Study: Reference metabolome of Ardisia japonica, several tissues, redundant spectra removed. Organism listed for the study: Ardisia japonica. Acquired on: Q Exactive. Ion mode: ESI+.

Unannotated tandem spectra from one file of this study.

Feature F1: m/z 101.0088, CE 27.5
56.9657 (21), 68.0618 (12), 83.0152 (23), 101.0087 (100)

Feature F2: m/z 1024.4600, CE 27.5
87.0446 (4), 129.0548 (5), 155.0702 (100), 173.0810 (4), 215.0913 (22), 241.1070 (14), 259.1175 (6), 301.1280 (14), 319.1387 (2), 327.1435 (5), 345.1543 (6), 387.1641 (5), 431.1913 (3)

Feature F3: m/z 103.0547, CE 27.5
50.0160 (1), 51.0238 (2), 53.0394 (7), 56.9658 (1), 58.0660 (4), 60.0817 (27), 60.9585 (3), 69.0343 (14), 77.0394 (7), 86.0607 (10), 86.0968 (1), 87.0447 (38), 95.0497 (37), 96.0531 (1), 103.0547 (100)

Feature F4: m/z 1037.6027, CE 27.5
1037.6028 (100)

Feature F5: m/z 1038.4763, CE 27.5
87.0446 (4), 101.0603 (2), 129.0549 (5), 155.0703 (100), 215.0915 (20), 241.1070 (13), 259.1174 (3), 301.1281 (13), 319.1381 (2), 327.1442 (5), 345.1542 (4), 387.1661 (4)

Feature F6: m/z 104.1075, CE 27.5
58.0660 (3), 59.0739 (1), 60.0816 (34), 87.0445 (1), 104.1074 (100)

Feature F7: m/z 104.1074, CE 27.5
58.0660 (4), 59.0738 (1), 60.0816 (37), 69.0343 (1), 87.0447 (3), 104.1074 (100)

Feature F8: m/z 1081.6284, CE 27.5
649.3951 (1), 1081.6283 (100)

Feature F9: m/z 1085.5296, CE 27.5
219.0193 (1), 237.0299 (1), 279.0385 (1), 953.4738 (1), 1085.5291 (100)

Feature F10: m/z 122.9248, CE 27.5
81.0343 (4), 82.0144 (12), 100.0248 (100), 101.0088 (11), 118.0352 (59), 119.0192 (64)

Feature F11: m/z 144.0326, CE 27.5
56.9657 (2), 60.9586 (26), 84.9604 (4), 98.9758 (12), 102.0098 (3), 102.9687 (100), 103.0063 (8), 116.9863 (10), 119.0193 (3), 120.0201 (14), 120.0326 (2), 120.9791 (67), 121.0166 (23), 134.9969 (4), 138.0306 (3), 138.9894 (27), 139.0270 (9), 144.0322 (9)

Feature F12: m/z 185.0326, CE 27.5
105.1419 (88), 159.8486 (74), 162.8247 (81), 185.0323 (100)

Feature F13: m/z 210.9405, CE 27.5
57.0344 (12), 81.0340 (12), 85.0288 (12), 91.1255 (12), 94.9300 (16), 98.9758 (21), 105.0371 (19), 210.9406 (100)

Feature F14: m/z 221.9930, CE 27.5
60.0817 (4), 86.0970 (5), 104.1074 (100), 105.1107 (9), 162.9459 (5)

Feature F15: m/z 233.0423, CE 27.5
70.4862 (56), 73.8285 (42), 79.4011 (51), 88.5971 (38), 95.4697 (41), 210.4258 (41), 233.0417 (100)

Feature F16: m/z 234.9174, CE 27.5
69.7514 (2), 136.9402 (100)

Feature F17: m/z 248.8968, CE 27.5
94.9301 (100), 150.9199 (5), 206.8859 (25), 248.8964 (27)

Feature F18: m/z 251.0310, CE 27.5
54.9480 (2), 98.9847 (32), 118.9412 (4), 179.2300 (2), 190.9984 (7), 209.0086 (10), 251.0308 (100)

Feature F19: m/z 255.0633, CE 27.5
73.0291 (6), 87.9667 (7), 94.9304 (9), 98.9759 (9), 112.8962 (100), 114.8936 (10), 123.0554 (79), 164.9350 (10), 170.9579 (11), 181.9616 (31), 192.2354 (6), 202.8440 (7), 236.9558 (8), 255.0628 (65)

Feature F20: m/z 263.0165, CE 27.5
85.0291 (39), 118.0866 (48), 175.1886 (11), 263.0164 (100)

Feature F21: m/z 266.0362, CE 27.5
101.0088 (3), 119.0192 (9), 177.0095 (18), 201.0092 (2), 217.0407 (3), 219.0201 (23), 225.0086 (2), 243.0199 (13), 261.0305 (100), 262.0319 (6)

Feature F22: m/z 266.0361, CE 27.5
101.0088 (4), 119.0192 (8), 121.0168 (2), 158.9990 (3), 177.0095 (17), 201.0098 (2), 217.0409 (3), 219.0201 (22), 225.0082 (2), 243.0199 (13), 261.0306 (100), 262.0323 (6)

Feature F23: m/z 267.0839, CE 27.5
69.6937 (1), 147.1242 (1), 221.0784 (4), 267.0838 (100)

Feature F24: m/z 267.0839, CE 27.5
70.4232 (1), 145.8763 (1), 221.0783 (4), 267.0838 (100)

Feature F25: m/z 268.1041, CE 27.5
136.0618 (100), 268.1039 (7)

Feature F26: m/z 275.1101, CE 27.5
56.9655 (1), 98.9758 (15), 116.9862 (5), 131.0489 (1), 134.9968 (1), 172.9438 (1), 176.0470 (1), 187.0389 (1), 205.0504 (1), 219.0657 (1), 232.9640 (1), 247.0605 (1), 256.9632 (2), 275.1100 (100)

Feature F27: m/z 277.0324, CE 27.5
98.9758 (19), 101.0087 (27), 109.0289 (12), 115.0389 (14), 119.0197 (30), 157.0340 (20), 161.0300 (27), 235.0668 (14), 277.0323 (100)

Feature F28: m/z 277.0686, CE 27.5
56.9656 (8), 98.9759 (73), 116.9862 (17), 119.1534 (7), 140.9873 (7), 208.1120 (8), 258.9981 (11), 277.0689 (100)

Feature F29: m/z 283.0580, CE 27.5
50.0187 (13), 56.9656 (24), 62.9237 (14), 105.0757 (14), 186.9866 (16), 201.0434 (18), 204.1032 (14), 229.0385 (58), 237.0443 (39), 239.0589 (19), 247.0494 (26), 255.0538 (54), 283.0555 (100)

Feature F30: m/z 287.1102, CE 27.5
71.0281 (1), 73.9518 (1), 110.0718 (3), 111.0750 (1), 164.1264 (1), 255.1519 (1), 287.1101 (100)

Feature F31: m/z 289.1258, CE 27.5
109.0650 (1), 119.0161 (1), 139.0385 (1), 151.1112 (1), 217.0861 (1), 243.0778 (1), 289.1257 (100)

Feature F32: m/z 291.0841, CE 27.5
62.0138 (6), 71.0649 (5), 98.9758 (17), 116.9860 (7), 231.0760 (7), 291.0839 (100)

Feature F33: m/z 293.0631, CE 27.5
56.9656 (9), 70.0659 (8), 84.9598 (8), 98.9758 (11), 116.0713 (6), 116.9864 (5), 118.0865 (59), 119.0897 (10), 124.1346 (4), 157.0175 (4), 173.0114 (4), 175.1187 (16), 191.0235 (5), 233.0336 (5), 251.0435 (21), 269.0541 (15), 293.0616 (100)

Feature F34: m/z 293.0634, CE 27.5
56.9655 (3), 98.9755 (4), 118.0865 (10), 161.0297 (4), 251.0444 (10), 269.0554 (8), 293.0630 (100)

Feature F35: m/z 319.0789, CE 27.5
70.0660 (19), 85.0292 (8), 109.0289 (15), 116.0706 (12), 141.0550 (12), 144.1024 (7), 157.0486 (7), 175.1180 (6), 221.9931 (8), 261.1401 (7), 319.0746 (100)

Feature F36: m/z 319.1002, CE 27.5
56.9656 (1), 98.9758 (2), 109.0289 (1), 116.9861 (1), 134.9972 (1), 139.0865 (1), 141.0546 (1), 156.0659 (1), 157.0484 (1), 157.0968 (1), 258.9979 (1), 277.0081 (1), 319.1002 (100)

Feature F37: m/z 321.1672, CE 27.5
58.9866 (1), 69.0706 (1), 93.0701 (1), 95.0499 (1), 95.0856 (1), 107.0857 (1), 109.1017 (2), 144.0811 (2), 151.0756 (1), 223.1879 (1), 272.2017 (1), 321.1671 (100)

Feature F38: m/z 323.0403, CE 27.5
56.9656 (10), 72.0815 (5), 98.9759 (100), 116.9863 (59), 119.0192 (5), 134.9966 (18), 139.0392 (9), 180.9788 (16), 198.9891 (22), 219.0201 (7), 240.9883 (5), 257.9774 (9), 258.9976 (81), 259.9993 (6), 277.0082 (80), 278.0111 (8), 299.9892 (10), 300.9835 (4)

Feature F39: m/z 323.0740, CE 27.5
70.0660 (5), 94.9300 (42), 112.8960 (17), 143.0190 (9), 161.0302 (8), 161.9952 (16), 248.8963 (70), 323.0747 (100)

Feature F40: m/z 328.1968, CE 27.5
59.0500 (16), 73.0655 (29), 85.0290 (4), 98.9846 (100), 116.9951 (2), 117.0913 (3), 131.1069 (3), 149.1172 (20), 174.9921 (10), 176.9891 (4), 181.0498 (2), 263.0553 (2)

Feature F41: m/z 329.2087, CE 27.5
72.0451 (3), 88.0761 (1), 98.9847 (56), 104.9929 (2), 174.9923 (5), 176.9893 (3), 240.9091 (1), 305.9228 (2), 306.9192 (3), 310.3104 (2), 311.3133 (2), 329.2086 (100)

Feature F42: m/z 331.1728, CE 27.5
70.0659 (2), 98.9847 (79), 100.9890 (2), 122.0605 (2), 140.0707 (5), 146.0599 (2), 172.0394 (2), 174.9923 (5), 176.9891 (6), 190.0499 (8), 331.1725 (100)

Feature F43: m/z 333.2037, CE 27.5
81.9452 (1), 195.0988 (1), 333.2035 (100)

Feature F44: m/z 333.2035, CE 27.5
72.0450 (1), 93.0709 (1), 98.9845 (1), 123.0443 (1), 165.1276 (1), 263.1251 (1), 333.2034 (100)

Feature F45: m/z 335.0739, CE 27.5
50.9447 (4), 51.8979 (5), 84.0812 (12), 130.0869 (8), 236.9317 (5), 272.0276 (5), 335.0714 (100)

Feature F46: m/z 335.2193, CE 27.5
58.9123 (1), 62.0013 (1), 69.7539 (1), 69.7576 (2), 335.2193 (100)

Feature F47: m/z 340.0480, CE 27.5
81.0706 (8), 137.0599 (7), 160.0757 (6), 168.9948 (7), 184.9900 (7), 199.0049 (15), 207.0109 (7), 209.0259 (6), 217.0157 (9), 225.0205 (7), 226.9998 (9), 235.0049 (8), 245.0105 (8), 253.0158 (22), 271.0263 (64), 281.0099 (18), 299.0209 (100), 317.0318 (33)

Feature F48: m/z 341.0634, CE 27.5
54.0580 (17), 91.0824 (23), 180.1394 (22), 190.0771 (18), 219.0723 (20), 318.2323 (20), 341.0639 (100)

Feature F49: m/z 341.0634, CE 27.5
98.0408 (18), 132.0708 (21), 143.0709 (24), 180.0882 (100), 292.9312 (20), 341.0635 (84)

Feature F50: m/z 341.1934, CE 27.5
69.2514 (2), 302.3380 (1), 341.1933 (100)

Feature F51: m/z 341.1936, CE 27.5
341.1933 (100)

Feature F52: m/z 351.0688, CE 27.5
76.9324 (4), 176.9632 (4), 235.0661 (4), 283.2011 (5), 333.0681 (5), 351.0687 (100)

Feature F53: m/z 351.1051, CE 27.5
139.0388 (3), 301.1162 (1), 319.1289 (2), 351.1047 (100)

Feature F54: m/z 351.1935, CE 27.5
56.9657 (37), 57.9182 (15), 67.0551 (26), 71.0865 (39), 79.0548 (20), 80.9486 (25), 81.0706 (31), 91.0551 (26), 93.0706 (19), 95.0859 (20), 99.0807 (27), 121.1011 (17), 133.1023 (15), 151.1130 (15), 163.1122 (20), 229.0746 (16), 277.2166 (22), 351.1895 (100)

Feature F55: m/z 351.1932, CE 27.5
55.0549 (43), 56.9658 (60), 71.0861 (50), 80.9482 (59), 81.0705 (63), 84.0813 (43), 93.0703 (57), 95.0860 (48), 104.9932 (67), 105.0736 (41), 121.1013 (37), 123.0446 (100), 133.1032 (71), 171.1197 (44), 229.0755 (78), 243.0926 (45), 333.2419 (64), 340.8742 (39)

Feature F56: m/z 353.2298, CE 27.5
55.0550 (1), 55.9401 (1), 98.9755 (1), 146.0678 (1), 208.0419 (1), 353.2297 (100)

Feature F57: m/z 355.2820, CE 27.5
70.0659 (1), 137.0599 (1), 287.0708 (1), 355.2819 (100)

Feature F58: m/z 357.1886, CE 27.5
93.0704 (1), 314.1737 (1), 357.1883 (100)

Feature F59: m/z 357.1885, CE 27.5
69.2489 (1), 327.1227 (1), 329.1382 (1), 357.1882 (100)

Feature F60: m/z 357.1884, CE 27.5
283.1522 (1), 339.1762 (1), 357.1882 (100)
